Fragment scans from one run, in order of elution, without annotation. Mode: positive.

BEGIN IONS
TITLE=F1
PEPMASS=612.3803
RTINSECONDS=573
610.4870 36
505.8176 25
483.3163 38
381.0413 36
370.2339 59
342.2401 28
280.1100 33
253.1544 30
243.1815 38
232.1308 21
214.1439 33
189.0551 29
186.1482 24
177.1121 50
168.1069 29
155.0986 28
146.0932 33
133.0851 100
129.1015 55
124.0801 54
117.0900 22
102.0663 59
END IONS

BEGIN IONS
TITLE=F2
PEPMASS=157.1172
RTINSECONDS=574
155.0826 4
155.0601 90
153.0449 8
145.0604 23
144.0567 99
143.0486 4
132.0439 3
129.0683 8
129.0403 9
128.0593 31
127.0542 100
126.0435 15
117.0678 9
116.0912 8
116.0616 89
115.0748 7
115.0537 93
114.1286 8
114.0459 3
113.0361 5
112.0709 5
103.0520 9
END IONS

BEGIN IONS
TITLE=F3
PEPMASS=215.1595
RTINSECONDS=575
192.0935 25
191.0854 100
190.0775 13
189.0696 12
165.0696 10
END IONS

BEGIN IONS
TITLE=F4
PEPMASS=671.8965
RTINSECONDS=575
443.7315 12
443.2311 15
442.7268 52
406.7176 11
370.2294 9
281.1169 16
265.1647 15
263.1064 14
243.1512 12
221.1375 25
220.0890 18
205.1036 11
199.1248 16
188.1022 10
177.1125 34
168.1055 24
155.0989 17
146.0934 31
133.0857 100
124.0803 51
117.0902 26
102.0665 45
END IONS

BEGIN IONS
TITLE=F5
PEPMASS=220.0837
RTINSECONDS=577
193.0961 6
192.0918 32
191.0854 100
190.0768 11
189.0699 14
165.0696 8
END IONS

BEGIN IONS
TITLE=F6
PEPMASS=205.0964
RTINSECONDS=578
205.1001 89
203.0851 100
202.0782 98
200.0617 5
191.0816 12
190.0769 66
189.0698 43
179.0843 7
178.0768 28
166.0737 5
165.0696 17
156.0623 6
155.0599 72
145.0646 7
142.0405 10
129.0670 10
128.0606 25
127.0534 38
126.0460 8
116.0610 4
115.0525 11
114.0455 9
END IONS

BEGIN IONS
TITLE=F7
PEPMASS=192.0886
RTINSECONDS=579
192.0914 100
190.0760 40
189.0694 78
178.0751 5
176.0602 5
169.1322 5
165.0702 49
164.1063 11
163.0869 22
154.0733 12
151.0977 5
149.1062 7
141.0718 5
135.0426 12
124.1103 13
118.0647 5
115.0531 19
108.0807 5
107.0480 8
105.0732 5
98.0592 11
95.0461 5
END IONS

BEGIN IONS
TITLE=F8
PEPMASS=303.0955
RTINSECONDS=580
249.1682 5
247.2296 5
236.1151 5
227.1760 6
224.2366 9
222.0959 5
221.0934 18
220.0895 10
219.9038 5
213.2390 8
212.2375 100
203.0802 8
199.9958 7
188.1301 5
148.9959 5
136.0866 5
129.1023 8
122.0280 4
112.0719 5
105.0708 13
96.0862 6
95.0850 8
END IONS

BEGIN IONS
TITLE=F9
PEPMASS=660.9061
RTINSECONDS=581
660.9097 15
651.9049 8
561.8517 15
561.3503 25
525.8308 9
484.3198 12
483.3170 44
371.2364 20
370.2332 100
342.2385 34
329.1816 12
271.1650 50
254.1576 11
253.1544 83
200.1279 15
182.1174 16
177.1119 10
172.1331 8
143.1175 14
133.0853 20
124.0796 13
102.0664 13
END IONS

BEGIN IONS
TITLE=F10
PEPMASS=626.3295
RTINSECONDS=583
626.3334 100
598.3386 3
253.1543 2
221.1389 3
199.1257 3
190.1199 2
188.1029 3
177.1124 13
168.1076 5
166.0898 4
157.1219 2
155.0988 6
146.0930 14
144.0764 6
133.0856 42
131.0692 3
124.0799 22
117.0901 8
115.0746 3
111.0712 2
102.0664 25
99.0794 4
END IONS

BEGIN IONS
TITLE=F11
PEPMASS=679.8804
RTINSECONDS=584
679.8834 48
357.3468 12
265.1643 7
221.1378 19
210.1152 11
199.1255 15
190.1199 10
188.1034 8
177.1120 56
168.1065 16
166.0896 18
157.1221 16
155.0985 23
146.0930 38
144.0761 15
133.0852 100
131.0703 7
124.0798 56
117.0902 30
115.0745 9
102.0663 50
99.0791 17
END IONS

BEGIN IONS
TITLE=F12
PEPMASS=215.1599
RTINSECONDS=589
205.0630 4
204.0928 4
203.0860 4
192.0934 29
191.0856 100
190.0736 10
189.0685 9
165.0695 6
157.9864 4
155.0624 6
154.0704 6
149.0422 3
145.0724 4
134.9902 3
134.9557 6
129.0674 5
115.0544 5
105.0705 3
98.0997 3
98.0592 8
97.0270 3
96.0422 3
END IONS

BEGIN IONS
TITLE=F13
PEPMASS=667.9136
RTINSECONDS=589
483.3162 8
384.2502 12
370.2329 16
342.2381 11
221.1384 20
210.1168 8
199.1252 12
190.1199 8
188.1030 12
177.1123 52
168.1066 17
166.0898 20
155.0983 20
146.0935 33
144.0763 12
133.0854 100
131.0696 9
124.0796 48
117.0899 30
115.0746 10
102.0664 46
99.0795 12
END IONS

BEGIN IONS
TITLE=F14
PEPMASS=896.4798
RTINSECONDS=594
896.4816 100
798.4230 1
797.4180 3
784.4059 1
783.4011 2
751.4131 1
684.3352 1
597.3452 1
596.3401 1
457.2347 1
456.7318 1
449.2724 1
442.2123 1
177.1115 1
166.0909 1
144.0761 1
133.0852 2
124.0800 1
117.0905 1
102.0664 1
END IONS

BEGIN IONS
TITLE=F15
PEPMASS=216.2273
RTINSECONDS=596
205.0622 4
203.0837 6
193.0954 6
192.0917 36
191.1064 5
191.0855 100
190.0778 18
189.0678 18
169.9866 5
165.0691 14
134.9536 11
134.9251 5
131.9749 7
129.0722 5
128.0506 4
126.9701 6
124.0110 5
123.0085 5
117.0556 8
115.0538 8
103.0512 4
100.0653 4
END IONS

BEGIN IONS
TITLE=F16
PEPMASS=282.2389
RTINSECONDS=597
240.2320 8
235.1116 8
222.2225 16
221.0914 23
220.0880 100
219.0796 10
205.1009 17
204.0918 14
203.0845 32
202.0776 26
193.0968 15
192.0928 92
191.0854 59
190.0776 5
135.1165 9
121.1003 23
115.0535 8
109.1001 10
107.0844 13
105.0321 6
96.0799 5
95.0845 29
END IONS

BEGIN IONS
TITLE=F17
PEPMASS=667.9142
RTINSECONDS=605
561.3503 13
497.3324 30
384.2489 51
370.2329 27
356.2545 15
285.1804 27
271.1657 14
267.1702 44
253.1544 25
221.1380 20
199.1249 17
177.1120 59
168.1068 15
166.0896 20
155.0981 25
146.0934 39
144.0761 19
133.0855 100
124.0799 62
117.0903 33
102.0663 54
99.0791 13
END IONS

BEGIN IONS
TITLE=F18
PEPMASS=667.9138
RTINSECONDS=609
384.2491 9
370.2334 17
271.1642 9
265.1649 8
253.1545 16
221.1381 19
199.1248 11
190.1202 10
188.1035 11
177.1122 48
168.1068 18
166.0900 15
155.0984 28
146.0930 38
144.0760 16
133.0853 100
131.0703 8
124.0798 65
117.0901 22
115.0742 9
102.0664 60
99.0791 8
END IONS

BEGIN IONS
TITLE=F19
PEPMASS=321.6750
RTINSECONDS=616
304.6850 19
265.1476 22
252.2825 19
246.1242 17
214.1356 19
188.0931 17
183.9429 17
183.0849 16
178.0528 21
145.0993 16
144.0793 18
144.0231 18
140.1038 19
139.0865 100
131.0311 17
129.1004 35
111.0741 17
110.0568 28
109.0487 23
97.9919 19
97.1069 25
95.0845 17
END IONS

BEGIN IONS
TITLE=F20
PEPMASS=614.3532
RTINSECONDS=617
610.3818 10
221.1373 7
210.1171 5
199.1252 7
190.1207 7
188.1034 6
177.1124 32
168.1067 12
166.0899 6
155.0986 18
146.0936 24
144.0764 10
134.0895 5
133.0852 100
131.0699 5
124.0800 60
117.0906 26
115.0747 7
113.0584 7
111.0719 5
102.0663 83
99.0790 9
END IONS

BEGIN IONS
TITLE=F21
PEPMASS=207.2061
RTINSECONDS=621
205.1020 55
204.0934 39
203.0854 31
191.0840 19
190.0749 24
183.1495 31
155.0586 19
154.0732 61
138.1273 45
136.0613 21
127.9756 32
123.1141 18
119.0594 22
118.0707 24
114.0887 23
109.1006 26
108.0855 22
105.0719 18
104.0581 20
99.0631 31
98.0591 48
95.0838 100
END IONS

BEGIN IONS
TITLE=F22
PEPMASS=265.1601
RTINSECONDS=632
225.2401 7
224.2373 42
137.1317 4
123.1160 10
110.1030 4
109.1001 45
97.0999 7
96.0878 9
95.0844 100
END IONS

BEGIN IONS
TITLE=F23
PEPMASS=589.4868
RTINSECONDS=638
307.2438 20
306.2404 100
221.1393 7
199.1257 4
188.1028 7
178.1154 4
177.1119 32
168.1066 10
166.0900 9
155.0988 13
146.0937 30
144.0757 13
134.0885 5
133.0855 84
131.0707 8
124.0798 60
117.0900 19
115.0746 7
111.0720 5
108.0852 4
102.0665 75
99.0796 5
END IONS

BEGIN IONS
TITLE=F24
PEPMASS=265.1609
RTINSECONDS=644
263.2439 22
229.1457 20
227.2577 34
226.2560 42
224.2376 47
220.0873 32
219.0779 26
202.0801 32
192.0934 85
191.0867 63
152.0688 84
142.1236 24
136.1087 22
133.9466 24
130.0196 22
123.1122 32
117.0703 39
114.0467 27
109.0993 49
97.0624 20
95.0844 100
95.0588 24
END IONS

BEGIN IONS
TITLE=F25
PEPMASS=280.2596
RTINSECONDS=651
280.2618 6
239.2567 7
238.2524 32
235.1120 9
224.2384 16
221.0910 18
220.0888 89
219.0805 7
205.1008 16
204.0918 9
203.0845 21
202.0771 22
193.0964 18
192.0928 100
191.0853 59
190.0762 7
149.0227 5
142.0399 7
123.1156 16
109.1004 21
97.0997 11
95.0842 64
END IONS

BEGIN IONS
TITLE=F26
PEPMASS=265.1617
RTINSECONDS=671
227.2562 13
226.2528 100
111.1160 4
97.1000 19
END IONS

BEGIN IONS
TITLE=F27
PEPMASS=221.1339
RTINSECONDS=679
205.2202 14
193.0936 13
192.0914 21
191.0865 100
190.0743 20
181.0626 14
152.9666 14
149.0605 12
146.0589 22
143.9605 14
143.0088 18
142.0654 16
134.9783 14
126.9787 14
123.0140 17
122.9394 12
120.0664 14
114.9797 16
99.0102 13
97.9434 12
96.9551 16
95.0867 18
END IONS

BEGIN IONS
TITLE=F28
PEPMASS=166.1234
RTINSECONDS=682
149.1204 72
148.0154 31
135.0892 50
134.9256 50
133.0999 53
128.9618 31
126.9668 66
125.9649 75
125.0694 88
124.0880 100
120.0874 88
118.9755 38
113.0698 97
108.0782 100
101.9489 53
96.9372 59
95.9378 31
END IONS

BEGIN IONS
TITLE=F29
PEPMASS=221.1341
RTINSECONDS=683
202.0697 9
193.0933 20
192.0909 31
191.0847 100
190.0785 11
189.0705 19
166.0762 12
165.0723 12
163.9539 10
158.9215 15
156.0529 12
135.0908 12
134.9577 12
133.0967 8
130.0677 13
129.9650 10
126.9683 9
121.0867 9
120.0798 7
107.0925 10
100.0178 7
97.9893 16
END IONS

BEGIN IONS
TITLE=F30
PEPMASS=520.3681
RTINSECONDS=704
520.3722 100
517.3723 1
503.3646 1
502.3599 2
478.3537 1
477.3480 1
476.3442 6
402.9026 1
377.3101 1
251.1389 2
177.1130 7
157.1254 1
155.0988 2
146.0936 5
134.0891 1
133.0853 16
131.0706 2
124.0807 7
117.0906 3
115.0739 2
111.0728 2
102.0665 14
END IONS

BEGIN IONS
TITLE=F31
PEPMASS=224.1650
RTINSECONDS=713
193.1035 32
191.0824 100
191.0048 27
189.0784 55
176.0614 38
172.0823 32
165.0703 33
165.0557 23
165.0398 33
155.0141 32
154.0652 27
146.0293 52
143.9655 28
143.1128 52
131.0449 42
126.9674 35
124.0731 27
123.1159 47
121.0662 27
119.0528 37
116.9778 25
95.0853 78
END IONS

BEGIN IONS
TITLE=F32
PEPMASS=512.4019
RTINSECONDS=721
356.3348 19
355.3321 100
254.1576 11
253.1550 75
243.2506 11
242.2479 53
225.1590 20
209.1276 8
187.1442 7
177.1122 11
158.0818 10
155.0980 6
146.0934 12
140.0704 36
134.0870 5
133.0852 38
130.0864 14
124.0793 23
117.0902 8
115.0729 6
102.0661 26
99.0790 5
END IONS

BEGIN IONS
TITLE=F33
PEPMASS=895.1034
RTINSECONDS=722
221.1384 11
210.1163 6
199.1250 7
188.1030 8
177.1124 41
175.1333 10
175.0962 6
168.1066 11
166.0899 10
155.0987 13
146.0932 24
144.0763 14
134.0890 6
133.0853 100
131.0693 10
124.0799 39
117.0903 48
115.0745 18
113.0587 8
108.0846 12
102.0665 37
99.0792 17
END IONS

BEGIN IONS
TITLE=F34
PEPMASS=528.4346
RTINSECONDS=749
510.4268 8
386.3824 14
385.3782 37
367.3670 10
282.2784 4
273.2970 19
272.2948 100
257.1502 4
255.2882 15
254.2842 95
240.1410 5
239.1390 42
211.1430 13
195.1127 10
177.1115 4
146.0932 4
144.0643 4
133.0866 18
126.0543 4
124.0797 17
117.0906 4
102.0664 10
END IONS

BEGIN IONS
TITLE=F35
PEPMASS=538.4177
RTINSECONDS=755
521.4661 6
476.3860 6
396.3670 19
395.3640 58
283.2810 8
282.2786 42
264.2673 6
257.1505 10
240.1405 8
239.1390 100
211.1442 21
195.1122 12
177.1113 9
155.0988 6
146.0936 10
144.0644 8
133.0854 44
126.0547 19
124.0796 28
117.0906 13
116.0698 8
102.0664 30
END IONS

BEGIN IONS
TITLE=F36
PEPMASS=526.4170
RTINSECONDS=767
464.3841 5
384.3665 18
383.3633 75
271.2820 15
270.2789 78
257.1490 8
240.1421 15
239.1387 100
229.1546 3
211.1438 30
195.1132 16
187.1433 5
177.1125 4
146.0930 4
144.0655 7
143.0808 4
133.0856 11
126.0539 34
124.0797 13
117.0895 5
116.0703 5
102.0662 6
END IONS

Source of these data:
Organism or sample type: Photorhabdus or Xenorhabdus
Mass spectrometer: impact
Preparation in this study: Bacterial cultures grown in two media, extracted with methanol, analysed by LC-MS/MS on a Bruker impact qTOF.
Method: Bruker impact qTOF LC-MS/MS
Extract: methanol
Material: bacterial culture extract
Dataset: PhotoXeno Thai screen
Repository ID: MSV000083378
